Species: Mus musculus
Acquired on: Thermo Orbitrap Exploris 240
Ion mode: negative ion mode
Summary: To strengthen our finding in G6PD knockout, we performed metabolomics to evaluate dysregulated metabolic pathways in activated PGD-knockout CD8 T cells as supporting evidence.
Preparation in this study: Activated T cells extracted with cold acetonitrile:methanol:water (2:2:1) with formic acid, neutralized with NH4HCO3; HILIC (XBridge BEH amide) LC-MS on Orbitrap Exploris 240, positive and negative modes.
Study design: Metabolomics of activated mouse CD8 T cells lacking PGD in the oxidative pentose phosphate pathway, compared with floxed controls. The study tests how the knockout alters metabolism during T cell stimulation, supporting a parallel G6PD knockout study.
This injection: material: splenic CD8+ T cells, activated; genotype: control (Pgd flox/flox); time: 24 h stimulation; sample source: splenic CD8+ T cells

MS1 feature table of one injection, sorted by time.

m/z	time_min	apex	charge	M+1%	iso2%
127.001	11.38	3.3e4	-	-	-
179.052	11.40	6.0e5	1	7	-
202.079	11.40	4.6e5	1	16	-
441.122	11.40	1.8e5	-	-	-
347.058	11.40	1.1e5	-	-	-
359.105	11.40	1.1e5	-	-	-
359.133	11.40	1.1e5	-	-	-
239.085	11.40	9.5e4	-	-	-
161.042	11.40	8.6e4	-	-	-
561.165	11.40	5.5e4	-	-	-
277.033	11.40	5.4e4	-	-	-
321.068	11.40	4.2e4	-	-	-
89.781	11.40	4.2e4	-	-	-
239.023	11.40	3.4e4	-	-	-
175.025	11.42	3.6e5	-	-	-
321.080	11.42	3.2e5	1	12	-
132.038	11.42	1.7e5	1	12	-
177.041	11.42	6.0e4	-	-	-
171.103	11.42	5.8e4	-	-	-
99.009	11.42	4.0e4	-	-	-
243.049	11.42	3.5e4	-	-	-
179.060	11.44	5.3e5	-	-	-
369.109	11.44	1.6e5	1	15	-
199.170	11.44	1.5e5	1	23	-
101.027	11.44	1.1e5	-	-	-
163.050	11.44	9.8e4	-	-	-
193.035	11.44	7.1e4	-	-	-
179.072	11.44	6.7e4	-	-	-
129.056	11.44	6.3e4	-	-	-
239.084	11.44	6.2e4	-	-	-
337.054	11.44	5.1e4	-	-	-
213.186	11.44	5.1e4	-	-	-
382.103	11.44	5.0e4	-	-	-
249.098	11.44	3.8e4	-	-	-
175.061	11.47	1.1e5	-	-	-
256.236	11.47	6.8e4	-	-	-
397.074	11.47	3.4e4	-	-	-
261.059	11.49	4.0e5	-	-	-
113.028	11.49	5.4e4	-	-	-
367.120	11.49	4.2e4	-	-	-
219.034	11.49	4.1e4	-	-	-
242.052	11.52	6.4e5	1	6	-
381.100	11.52	3.2e5	-	-	-
101.027	11.52	1.0e5	-	-	-
215.040	11.52	6.3e4	-	-	-
101.028	11.52	3.8e4	-	-	-
316.101	11.52	3.4e4	-	-	-
205.072	11.54	1.4e5	1	11	-
159.066	11.54	5.7e4	-	-	-
136.863	11.54	3.9e4	-	-	-
547.168	11.56	6.6e5	-	-	-
196.059	11.56	2.1e5	1	10	-
546.172	11.56	1.6e5	-	-	-
325.077	11.56	5.4e4	-	-	-
71.016	11.56	4.6e4	-	-	-
195.051	11.59	3.0e5	-	-	-
365.088	11.59	3.8e4	-	-	-
549.173	11.59	3.5e4	-	-	-
295.067	11.63	2.3e5	1	11	-
155.002	11.63	2.0e5	-	-	-
283.030	11.63	1.2e5	-	-	-
278.981	11.63	1.1e5	-	-	-
302.045	11.63	5.3e4	-	-	-
132.042	11.66	7.1e5	1	2	-
238.093	11.66	1.7e5	1	8	-
115.005	11.66	1.0e5	-	-	-
114.058	11.66	5.6e4	-	-	-
286.060	11.66	5.5e4	-	-	-
361.006	11.66	3.9e4	-	-	-
175.047	11.69	7.1e5	1	3	-
99.045	11.69	2.6e5	-	-	-
257.051	11.69	9.2e4	-	-	-
89.035	11.69	8.1e4	-	-	-
373.082	11.69	3.5e4	-	-	-
136.997	11.71	4.4e4	-	-	-
290.089	11.74	2.8e5	1	10	-
194.906	11.74	2.7e5	-	-	-
102.056	11.74	3.8e4	-	-	-
94.981	11.77	6.1e5	-	-	-
208.935	11.80	1.2e5	-	-	-
134.866	11.80	1.1e5	-	-	-
250.982	11.80	6.3e4	-	-	-
157.051	11.80	5.7e4	-	-	-
210.932	11.80	5.0e4	-	-	-
125.900	11.90	2.1e5	-	-	-
218.067	11.90	2.0e5	1	7	-
196.995	11.90	1.7e5	-	-	-
172.958	11.93	5.2e5	-	-	-
259.013	11.93	5.1e4	-	-	-
302.046	11.96	1.1e5	1	13	4
188.940	11.99	1.4e5	-	-	-
194.906	12.06	6.8e5	-	-	-
125.900	12.10	2.1e5	-	-	-
232.979	12.10	4.5e4	-	-	-
172.958	12.13	6.1e5	-	-	-
204.971	12.13	1.0e5	-	-	-
232.925	12.13	5.1e4	-	-	-
246.981	12.13	4.7e4	-	-	-
176.984	12.13	3.5e4	-	-	-
188.940	12.17	1.5e5	-	-	-
181.010	12.17	9.5e4	-	-	-
228.932	12.17	6.7e4	-	-	-
270.943	12.17	4.8e4	-	-	-
174.955	12.20	3.9e4	-	-	-
204.913	12.24	4.2e4	-	-	-
100.986	12.24	3.6e4	-	-	-
173.958	12.31	6.2e4	-	-	-
114.936	12.31	4.8e4	-	-	-
188.057	12.35	3.2e5	1	5	-
125.900	12.35	2.5e5	-	-	-
196.994	12.35	1.9e5	-	-	-
195.906	12.35	1.3e5	1	7	-
154.948	12.35	9.9e4	-	-	-
272.884	12.35	9.6e4	-	-	-
73.030	12.38	3.6e5	-	-	-
308.099	12.38	2.3e5	1	10	-
190.016	12.38	1.2e5	-	-	-
189.077	12.38	5.3e4	-	-	-
253.969	12.38	5.3e4	-	-	-
192.911	12.38	3.8e4	-	-	-
116.929	12.41	3.2e5	-	-	-
99.006	12.41	2.1e5	-	-	-
239.014	12.41	1.2e5	-	-	-
288.076	12.41	6.6e4	-	-	-
148.005	12.41	6.1e4	-	-	-
230.008	12.41	5.5e4	-	-	-
155.002	12.44	2.3e5	-	-	-
88.040	12.44	1.8e5	-	-	-
211.082	12.44	6.3e4	1	10	-
244.965	12.44	6.2e4	-	-	-
359.123	12.44	5.6e4	1	21	-
221.004	12.47	1.4e5	-	-	-
248.021	12.47	1.2e5	-	-	-
270.003	12.47	8.7e4	-	-	-
641.091	12.47	5.0e4	1	32	-
245.845	12.47	3.6e4	-	-	-
108.013	12.49	6.9e5	1	2	4
99.009	12.49	5.7e5	1	3	-
123.902	12.49	4.1e5	-	-	-
216.945	12.49	1.7e5	-	-	-
202.079	12.49	1.4e5	1	14	-
257.028	12.49	1.4e5	-	-	-
139.001	12.49	1.3e5	-	-	-
76.970	12.49	1.0e5	-	-	-
227.692	12.49	7.8e4	-	-	-
199.022	12.49	4.7e4	-	-	-
300.992	12.49	4.4e4	-	-	-
279.010	12.49	3.6e4	-	-	-
290.985	12.49	3.4e4	-	-	-
88.040	12.52	7.2e5	-	-	-
295.043	12.52	4.2e5	1	9	8
281.978	12.52	1.3e5	-	-	-
118.051	12.52	1.2e5	-	-	-
416.119	12.52	8.3e4	1	23	-
358.113	12.52	6.9e4	-	-	-
317.025	12.52	6.1e4	-	-	-
270.060	12.52	4.8e4	-	-	-
147.030	12.54	6.3e5	1	7	-
261.053	12.54	1.2e5	1	8	-
178.051	12.54	1.1e5	-	-	-
298.093	12.54	8.3e4	1	15	-
285.095	12.54	6.6e4	-	-	-
324.025	12.54	4.2e4	-	-	-
196.073	12.57	1.6e5	-	-	-
247.843	12.57	4.1e4	-	-	-
95.980	12.57	3.5e4	-	-	-
129.020	12.59	1.4e5	-	-	-
128.036	12.62	2.8e5	1	4	-
101.025	12.62	2.5e5	-	-	-
156.030	12.62	1.3e5	-	-	-
214.033	12.62	6.0e4	-	-	-
170.044	12.64	2.3e5	1	4	-
283.092	12.64	1.8e5	1	9	-
226.039	12.64	3.6e4	-	-	-
123.902	12.67	4.2e5	-	-	-
125.900	12.67	2.9e5	-	-	-
188.010	12.67	9.6e4	-	-	-
250.982	12.67	7.6e4	-	-	-
217.030	12.67	6.4e4	-	-	-
103.004	12.69	3.8e5	1	4	-
261.109	12.69	7.3e4	1	10	-
293.073	12.69	4.1e4	-	-	-
271.092	12.71	2.4e5	1	8	-
298.115	12.71	2.0e5	1	9	-
310.115	12.71	1.5e5	1	11	-
304.017	12.71	1.5e5	-	-	-
259.091	12.71	9.8e4	1	7	-
334.064	12.71	6.3e4	-	-	-
101.024	12.74	2.6e5	-	-	-
231.062	12.74	1.6e5	1	8	-
152.002	12.74	1.1e5	-	-	-
294.013	12.74	3.7e4	-	-	-
164.039	12.76	2.1e5	-	-	-
292.017	12.76	2.1e5	-	-	-
283.102	12.76	1.2e5	1	8	-
271.102	12.76	8.4e4	1	9	-
152.044	12.76	4.8e4	-	-	-
233.992	12.76	4.5e4	-	-	-
296.942	12.76	4.3e4	-	-	-
195.051	12.79	1.9e5	1	6	-
